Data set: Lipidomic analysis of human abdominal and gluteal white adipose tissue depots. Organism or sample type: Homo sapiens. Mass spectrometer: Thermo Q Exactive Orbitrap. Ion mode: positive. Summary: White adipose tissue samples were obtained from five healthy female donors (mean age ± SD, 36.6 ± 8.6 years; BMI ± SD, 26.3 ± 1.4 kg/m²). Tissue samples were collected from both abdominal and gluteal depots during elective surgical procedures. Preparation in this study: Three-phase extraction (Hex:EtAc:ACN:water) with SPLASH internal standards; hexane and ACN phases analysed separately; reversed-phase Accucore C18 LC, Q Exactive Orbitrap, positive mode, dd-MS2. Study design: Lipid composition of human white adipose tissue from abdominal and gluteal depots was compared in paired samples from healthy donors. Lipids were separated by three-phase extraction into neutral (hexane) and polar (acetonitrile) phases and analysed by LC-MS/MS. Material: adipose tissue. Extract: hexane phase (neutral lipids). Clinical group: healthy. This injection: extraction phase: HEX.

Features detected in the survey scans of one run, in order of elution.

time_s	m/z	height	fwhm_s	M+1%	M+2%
424	340.3582	1.9e5	85	-	-
424	518.3703	6.7e4	32	-	-
424	269.1754	6.3e4	11	-	-
427	969.7391	1.5e5	19	-	-
427	594.4472	7.2e4	27	-	-
427	289.2743	7.1e4	37	-	-
427	507.1393	7.1e4	43	-	-
427	469.3937	6.9e4	234	-	-
427	554.4186	6.8e4	21	-	-
430	568.4588	4.1e5	11	-	-
430	420.4059	3.8e5	43	25	-
430	403.3789	1.3e5	37	-	-
430	586.5424	8.1e4	80	-	-
432	546.4017	7.5e4	104	-	-
432	536.3900	7.2e4	21	-	-
432	328.3583	7.1e4	80	-	-
435	447.3157	1.6e5	40	-	-
435	290.8672	1.3e5	392	-	-
435	447.3221	1.3e5	35	-	-
435	536.4334	1.3e5	19	-	-
435	910.7162	9.8e4	13	-	-
435	766.6934	9.3e4	104	-	-
435	304.1550	8.5e4	29	-	-
435	396.9080	8.1e4	53	-	-
435	477.0982	8.1e4	24	-	-
435	458.3491	7.7e4	32	-	-
435	642.4728	7.4e4	120	-	-
437	449.3539	1.2e6	40	-	-
437	510.3568	2.8e5	27	32	-
437	469.3028	1.3e5	32	-	-
437	513.3896	7.4e4	13	-	-
440	537.3145	1.1e6	11	-	-
440	582.3720	8.0e5	8	-	-
440	554.3408	4.7e5	8	-	-
440	559.2960	4.4e5	8	-	-
440	859.6076	2.4e5	35	-	-
440	432.3331	1.0e5	61	-	-
440	906.8467	9.1e4	253	-	-
440	931.6443	8.8e4	11	-	-
440	262.8885	7.1e4	90	-	-
440	308.2801	7.0e4	24	-	-
443	915.6702	1.2e6	19	64	20
443	366.3738	4.7e5	11	-	-
443	376.3792	1.7e5	40	-	-
443	469.2952	1.7e5	35	-	-
443	359.3528	1.7e5	43	-	-
443	544.4236	7.7e4	98	-	-
443	341.2331	7.5e4	194	-	-
445	767.6605	9.7e4	323	-	-
445	571.4618	9.1e4	240	-	-
445	520.3340	6.2e4	72	-	-
448	915.7068	7.2e5	11	58	-
448	414.4316	3.4e5	24	25	-
448	372.1368	1.2e5	472	-	-
448	746.5652	7.6e4	200	-	-
451	431.3530	1.2e6	13	25	-
451	448.3918	1.1e6	11	37	-
451	376.2708	7.1e4	24	-	-
451	342.3739	7.1e4	40	-	-
451	369.2641	6.6e4	32	-	-
453	427.3793	3.8e5	13	-	-
453	444.4061	2.5e5	13	-	-
453	472.4376	2.0e5	16	-	-
453	556.3654	1.6e5	19	-	-
453	470.4211	1.5e5	43	-	-
453	277.1290	1.1e5	373	-	-
453	561.3196	8.9e4	13	-	-
453	341.2694	7.6e4	272	-	-
453	496.5102	7.2e4	13	-	-
453	314.2778	6.6e4	45	-	-
453	269.1754	6.0e4	64	-	-
456	425.3638	4.1e5	37	29	-
456	447.3808	2.1e5	40	-	-
456	289.1803	1.6e5	40	-	-
456	492.3680	1.2e5	43	-	-
456	492.4433	1.1e5	29	-	-
456	447.3741	1.0e5	27	-	-
456	674.4130	8.7e4	234	-	-
456	411.1729	8.5e4	37	-	-
456	838.7487	7.5e4	74	-	-
456	528.4272	6.5e4	53	-	-
456	747.5361	6.3e4	117	-	-
459	506.4219	1.5e6	32	32	7
459	915.6694	7.0e5	11	-	-
459	307.1910	5.4e5	13	-	-
459	929.6854	1.7e5	11	-	-
459	520.4371	1.6e5	45	-	-
459	370.1292	8.6e4	24	-	-
459	325.2379	8.5e4	64	-	-
461	270.2798	1.3e5	104	-	-
461	253.1805	1.1e5	194	-	-
461	554.4185	6.5e4	21	-	-
461	651.8674	5.7e4	29	-	-
467	499.3198	6.5e5	32	33	-
467	270.2150	8.7e4	277	-	-
472	352.3580	1.1e5	35	-	-
472	463.3201	7.7e4	24	-	-
475	540.4276	5.0e5	27	32	-
475	433.3663	2.9e5	11	-	-
475	545.3826	8.0e4	11	-	-
